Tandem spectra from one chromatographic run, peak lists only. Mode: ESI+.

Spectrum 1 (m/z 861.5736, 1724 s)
m/z 213.0433 Th, 0.040 / 219.1392 Th, 0.056 / 486.2496 Th, 0.071 / 498.1950 Th, 0.135 / 524.2120 Th, 0.084 / 591.1536 Th, 0.065 / 592.2327 Th, 1.000 / 648.3340 Th, 0.181 / 654.5744 Th, 0.036 / 676.5273 Th, 0.170 / 774.5179 Th, 0.099 / 787.5107 Th, 0.065 / 843.5201 Th, 0.124 / 844.5710 Th, 0.046.

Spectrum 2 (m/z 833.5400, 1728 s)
m/z 107.0488 Th, 0.719 / 163.1112 Th, 1.000 / 184.0724 Th, 0.168 / 213.0904 Th, 0.157 / 219.1734 Th, 0.799 / 355.0688 Th, 0.048 / 356.0689 Th, 0.045 / 380.1805 Th, 0.131 / 440.2177 Th, 0.039 / 486.2220 Th, 0.283 / 498.2211 Th, 0.253 / 546.2584 Th, 0.069 / 592.2610 Th, 0.144 / 746.4760 Th, 0.106.

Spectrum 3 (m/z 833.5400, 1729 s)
m/z 355.0851 Th, 0.105 / 355.9850 Th, 0.063 / 357.1321 Th, 0.023 / 486.3004 Th, 0.043 / 592.2307 Th, 0.772 / 646.8097 Th, 0.036 / 648.2407 Th, 1.000 / 649.4705 Th, 0.129 / 704.2261 Th, 0.311 / 746.4843 Th, 0.084 / 747.5408 Th, 0.356 / 774.6804 Th, 0.037 / 815.5997 Th, 0.081 / 816.5671 Th, 0.027.

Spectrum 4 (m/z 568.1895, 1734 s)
m/z 355.0512 Th, 0.015 / 371.0649 Th, 0.390 / 415.9959 Th, 0.023 / 480.4813 Th, 0.016 / 481.3387 Th, 0.030 / 503.2782 Th, 0.027 / 505.3670 Th, 0.087 / 508.5135 Th, 0.017 / 519.1627 Th, 1.000 / 519.8125 Th, 0.023 / 523.3815 Th, 0.238 / 549.7529 Th, 0.048 / 550.5681 Th, 0.162 / 551.5493 Th, 0.055.

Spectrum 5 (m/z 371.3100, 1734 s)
m/z 111.0437 Th, 0.030 / 116.9677 Th, 0.152 / 118.9834 Th, 0.023 / 129.0542 Th, 0.036 / 159.0142 Th, 0.028 / 161.0300 Th, 0.015 / 192.8968 Th, 0.022 / 195.0351 Th, 1.000 / 268.9490 Th, 0.080 / 285.0087 Th, 0.038 / 310.9959 Th, 0.094 / 329.0064 Th, 0.102 / 353.0420 Th, 0.043 / 355.0684 Th, 0.041.

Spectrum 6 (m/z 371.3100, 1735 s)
m/z 111.0602 Th, 0.053 / 129.0169 Th, 0.392 / 146.9852 Th, 0.278 / 195.0288 Th, 0.127 / 241.1185 Th, 0.330 / 259.1476 Th, 1.000 / 259.8362 Th, 0.055 / 294.9588 Th, 0.043 / 311.0213 Th, 0.097 / 328.9954 Th, 0.462 / 330.1126 Th, 0.030 / 353.1153 Th, 0.126 / 355.0740 Th, 0.981 / 355.8810 Th, 0.032.

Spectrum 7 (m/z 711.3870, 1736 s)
m/z 377.2015 Th, 0.054 / 468.3366 Th, 0.084 / 526.5316 Th, 0.058 / 613.5610 Th, 0.326 / 623.1262 Th, 0.055 / 625.4839 Th, 0.058 / 626.5150 Th, 0.055 / 651.6135 Th, 0.099 / 653.3685 Th, 1.000 / 654.2356 Th, 0.071 / 655.3926 Th, 0.079 / 677.6848 Th, 0.058 / 679.5612 Th, 0.058 / 693.2842 Th, 0.262.

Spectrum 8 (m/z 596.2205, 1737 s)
m/z 100.1119 Th, 0.073 / 149.0440 Th, 0.190 / 184.0726 Th, 0.042 / 223.0622 Th, 0.211 / 237.0777 Th, 0.336 / 281.0496 Th, 0.356 / 285.0079 Th, 0.142 / 299.0605 Th, 0.445 / 341.0135 Th, 0.091 / 355.0682 Th, 1.000 / 359.0273 Th, 0.135 / 371.0990 Th, 0.086 / 402.8781 Th, 0.034 / 415.0366 Th, 0.195.

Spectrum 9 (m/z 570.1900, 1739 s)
m/z 371.0974 Th, 0.110 / 372.1186 Th, 0.077 / 373.0849 Th, 0.169 / 385.3255 Th, 0.040 / 465.2549 Th, 0.027 / 494.5417 Th, 0.030 / 504.9877 Th, 0.027 / 507.3598 Th, 0.050 / 512.2890 Th, 0.047 / 521.0744 Th, 1.000 / 521.9167 Th, 0.051 / 525.2762 Th, 0.098 / 552.4280 Th, 0.098 / 553.4298 Th, 0.114.

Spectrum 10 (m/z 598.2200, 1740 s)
m/z 281.0603 Th, 0.015 / 283.0678 Th, 0.017 / 357.0450 Th, 0.036 / 371.0550 Th, 0.133 / 372.0506 Th, 0.082 / 373.0482 Th, 0.337 / 447.0732 Th, 0.026 / 505.1517 Th, 0.078 / 519.2114 Th, 0.015 / 520.2482 Th, 0.102 / 521.1071 Th, 1.000 / 521.7183 Th, 0.038 / 535.0407 Th, 0.021 / 580.2872 Th, 0.023.

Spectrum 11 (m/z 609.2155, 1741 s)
m/z 415.2575 Th, 0.129 / 511.3153 Th, 0.152 / 530.4180 Th, 0.107 / 545.5349 Th, 0.176 / 546.7007 Th, 0.143 / 549.4396 Th, 0.308 / 551.4165 Th, 0.202 / 563.5317 Th, 0.442 / 564.6807 Th, 0.214 / 573.6315 Th, 0.111 / 576.3096 Th, 0.114 / 590.5831 Th, 0.443 / 591.4543 Th, 1.000 / 592.4551 Th, 0.192.

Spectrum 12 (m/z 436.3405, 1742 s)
m/z 97.9028 Th, 0.041 / 98.9840 Th, 0.272 / 100.1119 Th, 1.000 / 109.1012 Th, 0.048 / 123.0799 Th, 0.055 / 149.0228 Th, 0.709 / 249.3013 Th, 0.042 / 343.0021 Th, 0.060 / 374.3387 Th, 0.043 / 428.4491 Th, 0.049.

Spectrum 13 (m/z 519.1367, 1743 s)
m/z 100.1116 Th, 0.089 / 149.0443 Th, 0.701 / 167.0538 Th, 0.095 / 221.0826 Th, 0.096 / 223.0624 Th, 0.078 / 225.0450 Th, 0.092 / 255.1198 Th, 0.073 / 281.0502 Th, 0.677 / 299.0607 Th, 1.000 / 341.0134 Th, 0.094 / 344.9743 Th, 0.358 / 359.0301 Th, 0.070 / 415.0345 Th, 0.202 / 459.2450 Th, 0.077.

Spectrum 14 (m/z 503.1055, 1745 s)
m/z 147.0652 Th, 0.060 / 149.0443 Th, 1.000 / 167.0547 Th, 0.206 / 221.0836 Th, 0.184 / 225.0428 Th, 0.025 / 239.0943 Th, 0.114 / 281.0501 Th, 0.581 / 299.0607 Th, 0.736 / 326.9650 Th, 0.127 / 341.0170 Th, 0.115 / 344.9750 Th, 0.430 / 359.0272 Th, 0.203 / 399.0048 Th, 0.020 / 415.0351 Th, 0.395.

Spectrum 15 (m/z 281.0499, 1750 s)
m/z 105.1205 Th, 0.046 / 123.0996 Th, 0.056 / 151.1414 Th, 0.034 / 169.0866 Th, 0.054 / 193.0563 Th, 0.041 / 207.1249 Th, 0.055 / 221.1290 Th, 0.241 / 223.1379 Th, 0.061 / 235.2096 Th, 0.076 / 245.1771 Th, 0.296 / 253.2105 Th, 0.034 / 262.2611 Th, 0.078 / 263.2215 Th, 1.000 / 264.1180 Th, 0.087.

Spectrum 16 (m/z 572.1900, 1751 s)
m/z 358.2612 Th, 0.071 / 373.1179 Th, 0.144 / 374.1101 Th, 0.068 / 375.1689 Th, 0.181 / 509.4431 Th, 0.121 / 512.4653 Th, 0.099 / 514.0622 Th, 0.078 / 523.1026 Th, 1.000 / 536.3125 Th, 0.059 / 544.5482 Th, 0.058 / 553.6375 Th, 0.100 / 554.4736 Th, 0.458 / 555.5159 Th, 0.284 / 563.7366 Th, 0.091.

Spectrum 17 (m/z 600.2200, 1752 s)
m/z 313.2549 Th, 0.031 / 370.9792 Th, 0.033 / 372.0913 Th, 0.050 / 373.1702 Th, 0.185 / 374.1537 Th, 0.114 / 375.0469 Th, 0.176 / 507.0961 Th, 0.103 / 522.1754 Th, 0.115 / 523.1001 Th, 1.000 / 524.2114 Th, 0.036 / 537.4220 Th, 0.047 / 540.3128 Th, 0.026 / 582.3877 Th, 0.069 / 583.4406 Th, 0.073.

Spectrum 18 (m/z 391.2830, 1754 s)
m/z 71.0834 Th, 0.129 / 113.0482 Th, 0.316 / 148.9440 Th, 1.000 / 166.9269 Th, 0.200 / 233.0968 Th, 0.019 / 247.1108 Th, 0.027 / 260.9487 Th, 0.254 / 275.1477 Th, 0.026 / 279.0656 Th, 0.988 / 279.7159 Th, 0.042 / 289.1299 Th, 0.026 / 346.1736 Th, 0.016 / 373.3799 Th, 0.045 / 374.3066 Th, 0.016.

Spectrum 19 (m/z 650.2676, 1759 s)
m/z 184.0746 Th, 0.170 / 465.4231 Th, 0.769 / 509.4592 Th, 0.166 / 519.3592 Th, 0.242 / 562.5520 Th, 0.169 / 569.4612 Th, 0.217 / 587.4186 Th, 0.312 / 590.5913 Th, 0.283 / 594.4175 Th, 0.166 / 605.4841 Th, 0.625 / 615.4635 Th, 0.228 / 631.7355 Th, 0.215 / 632.5122 Th, 1.000 / 633.4639 Th, 0.263.

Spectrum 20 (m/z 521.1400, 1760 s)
m/z 223.1066 Th, 0.069 / 281.0410 Th, 0.405 / 282.0911 Th, 0.116 / 283.0251 Th, 0.286 / 297.1374 Th, 0.051 / 298.9674 Th, 0.052 / 366.3722 Th, 0.027 / 461.3415 Th, 0.026 / 476.3534 Th, 0.034 / 485.3642 Th, 0.028 / 502.4527 Th, 0.182 / 503.3589 Th, 0.197 / 504.3084 Th, 0.086 / 505.1305 Th, 1.000.

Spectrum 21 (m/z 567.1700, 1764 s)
m/z 184.0071 Th, 0.269 / 249.1298 Th, 0.112 / 300.1747 Th, 0.112 / 323.1508 Th, 0.107 / 504.3215 Th, 0.147 / 507.1647 Th, 0.195 / 509.4544 Th, 0.217 / 521.0018 Th, 0.124 / 522.1565 Th, 1.000 / 523.5651 Th, 0.156 / 531.1205 Th, 0.129 / 548.5085 Th, 0.940 / 549.4081 Th, 0.884 / 550.4885 Th, 0.163.

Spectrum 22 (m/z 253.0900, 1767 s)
m/z 137.0240 Th, 0.089 / 151.1783 Th, 0.058 / 177.1051 Th, 0.056 / 193.1121 Th, 0.179 / 195.0404 Th, 0.648 / 197.1378 Th, 0.073 / 207.1817 Th, 0.097 / 209.1597 Th, 0.044 / 210.9599 Th, 0.841 / 211.9850 Th, 0.045 / 217.2486 Th, 0.256 / 225.2101 Th, 0.041 / 235.1752 Th, 1.000 / 236.0307 Th, 0.088.

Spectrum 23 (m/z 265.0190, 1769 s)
m/z 137.1244 Th, 0.064 / 149.0852 Th, 0.124 / 163.1244 Th, 0.066 / 167.1588 Th, 0.050 / 177.1287 Th, 0.117 / 189.1848 Th, 0.098 / 205.1987 Th, 0.106 / 209.1711 Th, 0.075 / 223.1786 Th, 0.050 / 229.1486 Th, 0.186 / 237.2346 Th, 0.083 / 246.2996 Th, 0.143 / 247.1526 Th, 1.000 / 247.9590 Th, 0.071.

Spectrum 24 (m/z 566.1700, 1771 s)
m/z 184.0541 Th, 0.166 / 223.0508 Th, 0.060 / 281.0644 Th, 0.126 / 299.0493 Th, 0.145 / 372.0680 Th, 0.153 / 463.3752 Th, 0.054 / 503.0751 Th, 0.083 / 506.1496 Th, 0.094 / 508.4722 Th, 0.055 / 521.0037 Th, 0.783 / 521.6992 Th, 0.142 / 530.2972 Th, 0.120 / 548.3812 Th, 1.000 / 549.3444 Th, 0.112.

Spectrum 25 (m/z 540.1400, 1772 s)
m/z 280.9802 Th, 0.094 / 283.0637 Th, 0.088 / 340.3488 Th, 0.125 / 459.5364 Th, 0.107 / 477.4995 Th, 0.253 / 479.4457 Th, 0.086 / 480.3543 Th, 0.088 / 495.2541 Th, 0.772 / 496.1945 Th, 0.077 / 507.1738 Th, 0.349 / 521.6437 Th, 0.137 / 522.6080 Th, 0.790 / 523.2475 Th, 1.000 / 531.2617 Th, 0.077.

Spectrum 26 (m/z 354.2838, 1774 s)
m/z 103.0921 Th, 1.000 / 119.0196 Th, 0.010 / 163.1479 Th, 0.012 / 175.0082 Th, 0.739 / 266.9005 Th, 0.052 / 296.3082 Th, 0.011 / 309.2504 Th, 0.034 / 336.2520 Th, 0.077 / 337.1619 Th, 0.327.

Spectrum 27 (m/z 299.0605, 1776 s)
m/z 123.1166 Th, 0.643 / 149.9972 Th, 0.678 / 190.0702 Th, 0.539 / 199.0721 Th, 0.845 / 207.8270 Th, 0.552 / 216.0797 Th, 0.528 / 244.1961 Th, 0.640 / 249.0359 Th, 1.000 / 270.2956 Th, 0.597 / 281.1902 Th, 0.738.

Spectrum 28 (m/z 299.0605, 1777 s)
m/z 113.0947 Th, 0.053 / 199.1181 Th, 0.222 / 211.0942 Th, 0.060 / 225.2539 Th, 0.073 / 239.2175 Th, 0.302 / 243.2159 Th, 0.069 / 253.2465 Th, 0.094 / 254.2939 Th, 0.083 / 263.2852 Th, 0.063 / 267.1816 Th, 0.077 / 271.2335 Th, 0.055 / 281.2230 Th, 1.000 / 282.2872 Th, 0.195 / 283.0869 Th, 0.255.

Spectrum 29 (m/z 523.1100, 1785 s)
m/z 223.0915 Th, 0.228 / 225.0475 Th, 0.130 / 281.0850 Th, 0.335 / 282.0593 Th, 0.145 / 283.0414 Th, 0.478 / 297.1099 Th, 0.143 / 299.0839 Th, 0.314 / 301.0294 Th, 0.137 / 459.3882 Th, 0.146 / 460.3789 Th, 0.162 / 463.3945 Th, 0.141 / 477.4887 Th, 0.212 / 504.5566 Th, 0.660 / 505.3831 Th, 1.000.

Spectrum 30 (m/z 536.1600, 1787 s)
m/z 147.0651 Th, 0.025 / 149.0443 Th, 0.458 / 167.0547 Th, 0.100 / 221.0836 Th, 0.115 / 223.0624 Th, 0.095 / 239.0940 Th, 0.052 / 281.0501 Th, 0.780 / 299.0607 Th, 1.000 / 326.9642 Th, 0.036 / 341.0167 Th, 0.101 / 344.9750 Th, 0.141 / 359.0273 Th, 0.161 / 415.0351 Th, 0.596 / 503.1057 Th, 0.105.

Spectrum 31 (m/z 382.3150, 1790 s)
m/z 103.0630 Th, 1.000 / 175.0579 Th, 0.554 / 269.2377 Th, 0.040 / 308.2600 Th, 0.046 / 321.3231 Th, 0.047 / 323.1911 Th, 0.044 / 324.1862 Th, 0.039 / 336.3876 Th, 0.048 / 337.2438 Th, 0.273 / 339.1046 Th, 0.043 / 340.1772 Th, 0.046 / 347.3927 Th, 0.040 / 364.2632 Th, 0.545 / 365.2426 Th, 0.202.

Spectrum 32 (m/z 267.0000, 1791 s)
m/z 123.0547 Th, 0.101 / 137.1168 Th, 0.045 / 169.0545 Th, 0.231 / 177.1128 Th, 0.040 / 193.1505 Th, 0.046 / 207.2110 Th, 0.072 / 209.0856 Th, 0.057 / 210.9692 Th, 0.225 / 221.1245 Th, 0.112 / 225.0771 Th, 0.099 / 231.2499 Th, 0.266 / 248.1982 Th, 0.069 / 249.1654 Th, 1.000 / 250.1669 Th, 0.048.

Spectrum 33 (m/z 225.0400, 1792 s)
m/z 95.1166 Th, 0.047 / 137.0572 Th, 0.047 / 141.0320 Th, 0.047 / 155.0625 Th, 0.035 / 165.0010 Th, 0.085 / 167.0321 Th, 0.071 / 169.1445 Th, 0.087 / 179.1232 Th, 0.136 / 183.0668 Th, 0.372 / 189.1938 Th, 0.150 / 197.1004 Th, 0.068 / 207.0442 Th, 1.000 / 207.9884 Th, 0.073 / 208.9785 Th, 0.567.

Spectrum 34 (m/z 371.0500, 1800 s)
m/z 128.9988 Th, 0.107 / 146.9886 Th, 0.099 / 194.9904 Th, 0.114 / 241.1208 Th, 0.137 / 259.1128 Th, 0.390 / 269.0751 Th, 0.029 / 294.9665 Th, 0.071 / 311.1597 Th, 0.069 / 325.2502 Th, 0.021 / 329.0049 Th, 0.599 / 352.3663 Th, 0.041 / 353.1440 Th, 0.140 / 355.0516 Th, 1.000 / 355.8948 Th, 0.022.

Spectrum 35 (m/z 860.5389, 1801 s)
m/z 207.9848 Th, 0.077 / 653.5303 Th, 0.066 / 657.6403 Th, 0.107 / 675.6389 Th, 1.000 / 676.9086 Th, 0.058 / 755.4932 Th, 0.037 / 762.6021 Th, 0.069 / 773.5820 Th, 0.577 / 801.3949 Th, 0.156 / 802.2992 Th, 0.052 / 824.5341 Th, 0.079 / 828.8217 Th, 0.047 / 842.6287 Th, 0.500 / 843.5930 Th, 0.110.

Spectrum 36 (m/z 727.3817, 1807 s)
m/z 337.3397 Th, 0.047 / 593.3835 Th, 0.052 / 607.6727 Th, 0.099 / 629.5867 Th, 0.835 / 651.4579 Th, 0.100 / 653.3789 Th, 0.164 / 654.4005 Th, 0.582 / 665.6995 Th, 0.057 / 668.2720 Th, 0.220 / 669.3635 Th, 1.000 / 682.3740 Th, 0.056 / 691.6698 Th, 0.084 / 709.3999 Th, 0.202 / 710.4595 Th, 0.085.

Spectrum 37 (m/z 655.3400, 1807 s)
m/z 117.0098 Th, 0.225 / 245.0925 Th, 0.156 / 246.0961 Th, 0.130 / 353.1867 Th, 0.165 / 354.1897 Th, 0.260 / 355.1935 Th, 0.186 / 384.2016 Th, 0.151 / 391.1057 Th, 0.167 / 392.1091 Th, 0.224 / 393.1118 Th, 0.209 / 447.1681 Th, 0.204 / 448.1717 Th, 0.571 / 449.1738 Th, 0.552 / 655.3407 Th, 1.000.

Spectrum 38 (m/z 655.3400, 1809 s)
m/z 354.2488 Th, 0.043 / 355.2533 Th, 0.045 / 371.3302 Th, 0.046 / 385.2409 Th, 0.041 / 391.1334 Th, 0.098 / 392.0753 Th, 0.172 / 393.1181 Th, 0.190 / 402.2343 Th, 0.037 / 447.1099 Th, 0.382 / 448.1518 Th, 0.909 / 449.1465 Th, 1.000 / 599.3110 Th, 0.071 / 637.5123 Th, 0.073 / 638.3259 Th, 0.062.

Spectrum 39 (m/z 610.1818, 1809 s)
m/z 149.0442 Th, 0.473 / 167.0546 Th, 0.090 / 221.0835 Th, 0.443 / 225.0424 Th, 0.046 / 239.0940 Th, 0.225 / 266.9975 Th, 0.098 / 281.0501 Th, 0.317 / 285.0085 Th, 1.000 / 299.0606 Th, 0.419 / 344.9748 Th, 0.148 / 355.0685 Th, 0.701 / 400.9834 Th, 0.218 / 415.0360 Th, 0.040 / 418.9938 Th, 0.161.

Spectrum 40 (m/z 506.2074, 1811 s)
m/z 155.1534 Th, 0.128 / 284.0862 Th, 0.064 / 341.3592 Th, 0.077 / 371.1087 Th, 0.193 / 443.2357 Th, 0.105 / 445.6640 Th, 0.059 / 446.4527 Th, 0.077 / 447.1460 Th, 0.071 / 449.8940 Th, 0.053 / 461.3651 Th, 1.000 / 487.4286 Th, 0.135 / 488.3665 Th, 0.441 / 489.3929 Th, 0.146 / 490.1168 Th, 0.146.

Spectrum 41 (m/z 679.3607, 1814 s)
m/z 183.9571 Th, 0.190 / 494.3554 Th, 0.115 / 549.2885 Th, 0.110 / 580.4665 Th, 0.169 / 581.5267 Th, 0.103 / 603.4553 Th, 0.145 / 605.1507 Th, 0.274 / 606.3206 Th, 0.749 / 619.2440 Th, 0.368 / 620.5097 Th, 0.100 / 621.3771 Th, 0.356 / 660.6404 Th, 0.181 / 661.4355 Th, 1.000 / 662.4945 Th, 0.348.

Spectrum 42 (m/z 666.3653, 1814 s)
m/z 215.1422 Th, 0.033 / 223.0511 Th, 0.042 / 243.1735 Th, 0.014 / 271.2049 Th, 0.076 / 279.1138 Th, 0.100 / 335.1760 Th, 0.106 / 433.1527 Th, 0.071 / 453.1213 Th, 0.095 / 509.1836 Th, 0.431 / 510.1863 Th, 0.036 / 565.2463 Th, 0.129 / 566.2499 Th, 0.014 / 621.3087 Th, 1.000 / 622.3116 Th, 0.116.

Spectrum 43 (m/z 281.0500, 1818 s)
m/z 113.0790 Th, 0.038 / 123.1474 Th, 0.051 / 155.1562 Th, 0.031 / 165.0720 Th, 0.040 / 169.2021 Th, 0.037 / 205.0945 Th, 0.048 / 221.0930 Th, 0.246 / 223.1599 Th, 0.080 / 224.1466 Th, 0.042 / 225.0981 Th, 0.095 / 235.2104 Th, 0.125 / 245.2031 Th, 0.231 / 263.1634 Th, 1.000 / 264.0577 Th, 0.072.

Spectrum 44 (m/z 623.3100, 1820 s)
m/z 147.1164 Th, 0.086 / 148.1196 Th, 0.046 / 189.1630 Th, 0.027 / 239.0460 Th, 0.026 / 244.9968 Th, 0.076 / 295.1084 Th, 0.028 / 296.1119 Th, 0.023 / 321.0276 Th, 0.034 / 377.0904 Th, 0.054 / 378.0939 Th, 0.057 / 433.1525 Th, 0.261 / 434.1563 Th, 0.449 / 435.1586 Th, 0.190 / 623.3148 Th, 1.000.

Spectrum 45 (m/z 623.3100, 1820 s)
m/z 279.1406 Th, 0.050 / 321.0692 Th, 0.057 / 352.1944 Th, 0.066 / 377.1170 Th, 0.101 / 378.1552 Th, 0.115 / 433.2199 Th, 0.644 / 434.2047 Th, 1.000 / 435.1780 Th, 0.244 / 454.2691 Th, 0.073 / 509.2395 Th, 0.047 / 510.2791 Th, 0.166 / 511.2498 Th, 0.077 / 566.3420 Th, 0.200 / 567.4200 Th, 0.135.

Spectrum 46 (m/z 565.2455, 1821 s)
m/z 159.0450 Th, 0.010 / 215.0534 Th, 0.040 / 222.9947 Th, 0.010 / 241.1619 Th, 0.037 / 243.1653 Th, 0.013 / 271.1781 Th, 0.110 / 279.0544 Th, 0.054 / 335.1505 Th, 0.176 / 377.0841 Th, 0.013 / 453.1245 Th, 0.070 / 509.1893 Th, 1.000 / 510.0362 Th, 0.044.

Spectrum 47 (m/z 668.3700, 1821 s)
m/z 223.0509 Th, 0.152 / 224.0539 Th, 0.103 / 272.2086 Th, 0.062 / 279.1136 Th, 0.089 / 280.1174 Th, 0.099 / 433.1522 Th, 0.066 / 434.1571 Th, 0.159 / 435.1578 Th, 0.157 / 454.1268 Th, 0.109 / 455.1271 Th, 0.125 / 510.1874 Th, 0.194 / 511.1900 Th, 0.339 / 622.3115 Th, 0.130 / 623.3146 Th, 1.000.

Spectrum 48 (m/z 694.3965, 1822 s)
m/z 184.0424 Th, 0.057 / 473.2531 Th, 0.038 / 509.3651 Th, 0.168 / 551.5063 Th, 0.309 / 579.7540 Th, 0.055 / 621.2996 Th, 1.000 / 622.4009 Th, 0.128 / 631.1047 Th, 0.039 / 631.8171 Th, 0.040 / 641.6001 Th, 0.039 / 649.0839 Th, 0.090 / 649.8901 Th, 0.066 / 676.6024 Th, 0.232 / 677.5543 Th, 0.106.

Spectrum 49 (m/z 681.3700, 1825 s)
m/z 385.1677 Th, 0.046 / 397.3327 Th, 0.093 / 413.9911 Th, 0.057 / 496.4952 Th, 0.081 / 518.4062 Th, 0.049 / 617.7845 Th, 0.070 / 618.6357 Th, 0.088 / 621.3831 Th, 0.480 / 622.3412 Th, 1.000 / 623.3438 Th, 0.139 / 625.2711 Th, 0.055 / 639.3981 Th, 0.110 / 662.8254 Th, 0.162 / 663.5368 Th, 0.272.

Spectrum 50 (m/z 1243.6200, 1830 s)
m/z 336.2924 Th, 0.071 / 454.2598 Th, 0.040 / 510.3536 Th, 0.062 / 565.3085 Th, 0.099 / 620.1811 Th, 0.068 / 621.4347 Th, 0.750 / 622.4667 Th, 1.000 / 623.4707 Th, 0.487 / 999.2491 Th, 0.146 / 1037.9763 Th, 0.070 / 1083.9763 Th, 0.109 / 1102.5776 Th, 0.054 / 1139.5591 Th, 0.061 / 1198.7855 Th, 0.058.

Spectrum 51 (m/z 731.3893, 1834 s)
m/z 184.0649 Th, 1.000 / 185.0332 Th, 0.103 / 368.3376 Th, 0.124 / 392.2103 Th, 0.113 / 465.1958 Th, 0.123 / 481.3285 Th, 0.128 / 546.4537 Th, 0.158 / 590.5773 Th, 0.203 / 621.4266 Th, 0.179 / 633.4594 Th, 0.711 / 646.4370 Th, 0.108 / 686.4375 Th, 0.161 / 713.6781 Th, 0.629 / 714.6755 Th, 0.094.

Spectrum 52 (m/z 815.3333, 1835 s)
m/z 184.0294 Th, 0.706 / 195.0060 Th, 1.000 / 196.0803 Th, 0.235 / 337.3498 Th, 0.133 / 621.5861 Th, 0.073 / 629.6802 Th, 0.078 / 630.6527 Th, 0.376 / 631.6385 Th, 0.960 / 636.4397 Th, 0.101 / 674.6353 Th, 0.060 / 675.5786 Th, 0.153 / 780.6096 Th, 0.109 / 797.6700 Th, 0.267 / 798.6589 Th, 0.434.

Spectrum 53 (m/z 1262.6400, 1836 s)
m/z 621.4803 Th, 0.083 / 636.2225 Th, 0.095 / 641.6442 Th, 0.167 / 720.5465 Th, 0.222 / 792.7373 Th, 0.098 / 951.4867 Th, 1.000 / 952.0891 Th, 0.286 / 964.4729 Th, 0.135 / 1011.6924 Th, 0.053 / 1123.3331 Th, 0.130 / 1203.0740 Th, 0.142 / 1226.2427 Th, 0.076 / 1232.3707 Th, 0.108 / 1245.0245 Th, 0.099.

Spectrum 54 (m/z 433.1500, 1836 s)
m/z 98.9841 Th, 0.009 / 147.1165 Th, 0.042 / 163.0151 Th, 0.005 / 189.1633 Th, 0.010 / 215.1425 Th, 0.013 / 223.0513 Th, 0.019 / 226.9862 Th, 0.005 / 244.9970 Th, 0.106 / 279.1140 Th, 0.026 / 321.0284 Th, 0.054 / 377.0908 Th, 0.104 / 433.1528 Th, 1.000.

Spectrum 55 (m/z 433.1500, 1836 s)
m/z 159.0319 Th, 0.018 / 187.0486 Th, 0.016 / 215.0987 Th, 0.078 / 223.0202 Th, 0.080 / 226.9780 Th, 0.014 / 244.9760 Th, 0.120 / 271.2026 Th, 0.012 / 279.1273 Th, 0.223 / 321.0428 Th, 0.296 / 322.8954 Th, 0.020 / 335.2059 Th, 0.019 / 377.1017 Th, 1.000 / 377.7245 Th, 0.061.

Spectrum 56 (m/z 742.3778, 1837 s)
m/z 181.0260 Th, 0.102 / 184.0728 Th, 1.000 / 313.1200 Th, 0.296 / 369.1819 Th, 0.394 / 433.1474 Th, 0.076 / 487.1252 Th, 0.103 / 543.1880 Th, 0.900 / 559.4321 Th, 0.101 / 599.2506 Th, 0.892 / 655.3105 Th, 0.243 / 683.2302 Th, 0.140 / 684.2246 Th, 0.155 / 731.0345 Th, 0.079 / 733.1182 Th, 0.078.

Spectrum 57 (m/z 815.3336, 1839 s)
m/z 116.9677 Th, 0.388 / 124.9994 Th, 0.023 / 134.9782 Th, 0.012 / 184.0725 Th, 0.794 / 185.0765 Th, 0.038 / 195.0352 Th, 1.000 / 453.0934 Th, 0.012 / 509.1704 Th, 0.011 / 629.5432 Th, 0.010 / 630.5496 Th, 0.035.

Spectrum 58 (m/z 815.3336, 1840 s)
m/z 184.0365 Th, 0.156 / 185.0826 Th, 0.016 / 194.9746 Th, 1.000 / 628.6721 Th, 0.018 / 629.5803 Th, 0.271 / 630.5728 Th, 0.458 / 634.5210 Th, 0.022 / 643.4441 Th, 0.017 / 673.6730 Th, 0.017 / 674.5576 Th, 0.031 / 716.6553 Th, 0.024 / 771.5238 Th, 0.023 / 796.6552 Th, 0.072 / 797.6865 Th, 0.073.

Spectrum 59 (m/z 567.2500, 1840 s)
m/z 215.1422 Th, 0.177 / 216.1454 Th, 0.171 / 223.0508 Th, 0.249 / 224.0545 Th, 0.178 / 271.2048 Th, 0.131 / 272.2075 Th, 0.185 / 273.2115 Th, 0.158 / 279.1135 Th, 0.133 / 280.1167 Th, 0.179 / 378.0944 Th, 0.158 / 379.0958 Th, 0.206 / 455.1261 Th, 0.263 / 511.1897 Th, 0.484 / 567.2513 Th, 1.000.

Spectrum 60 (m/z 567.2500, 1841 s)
m/z 271.1685 Th, 0.031 / 272.1703 Th, 0.043 / 273.1929 Th, 0.049 / 279.0547 Th, 0.028 / 280.0915 Th, 0.027 / 281.1711 Th, 0.026 / 335.1805 Th, 0.052 / 336.1686 Th, 0.074 / 337.1575 Th, 0.105 / 454.1489 Th, 0.032 / 455.1393 Th, 0.051 / 509.2608 Th, 0.023 / 510.2765 Th, 0.268 / 511.2226 Th, 1.000.

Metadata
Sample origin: Mus musculus
Mass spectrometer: LTQ Orbitrap Velos
This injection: material: lung; time: 2 days; method: lipidomics LC-MS/MS positive mode, LTQ Orbitrap Velos
Data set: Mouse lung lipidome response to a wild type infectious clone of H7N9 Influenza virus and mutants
